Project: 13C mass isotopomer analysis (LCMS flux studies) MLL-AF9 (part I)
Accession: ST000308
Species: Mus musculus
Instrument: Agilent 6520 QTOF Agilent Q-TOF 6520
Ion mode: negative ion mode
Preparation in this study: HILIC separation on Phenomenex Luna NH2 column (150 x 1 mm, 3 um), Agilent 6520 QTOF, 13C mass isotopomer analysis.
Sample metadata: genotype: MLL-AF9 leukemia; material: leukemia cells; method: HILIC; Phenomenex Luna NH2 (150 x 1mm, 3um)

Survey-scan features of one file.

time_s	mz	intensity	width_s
634	863.565	8.7e3	113
637	723.514	8.0e3	182
641	722.512	1.5e4	186
659	786.528	2.3e4	184
667	245.042	1.7e4	14
667	787.531	1.1e4	185
680	151.025	4.4e4	22
686	59.014	4.9e3	67
689	141.016	1.6e4	58
691	286.911	9.9e3	156
694	232.923	2.6e4	156
695	245.042	1.3e4	9
699	195.049	1.0e4	11
703	669.456	5.9e3	15
712	308.098	1.3e4	9
719	290.086	7.0e3	9
731	794.547	5.5e3	236
741	330.918	9.3e3	162
743	267.071	5.3e3	10
746	193.034	1.3e4	9
750	167.020	1.3e5	8
750	124.015	7.9e3	8
755	210.931	6.2e3	172
758	258.920	2.8e4	162
760	173.103	1.8e4	48
763	146.865	6.8e3	114
764	144.868	7.3e3	106
768	257.923	7.4e3	149
769	217.002	1.5e4	227
770	172.957	1.4e4	165
770	312.907	1.1e4	163
770	154.946	7.9e3	152
771	208.933	1.4e4	174
772	336.897	8.6e3	91
772	259.920	6.2e3	149
779	189.988	7.0e3	9
780	132.029	1.9e5	9
780	115.003	1.3e4	8
780	287.048	1.0e4	7
780	205.952	6.3e3	9
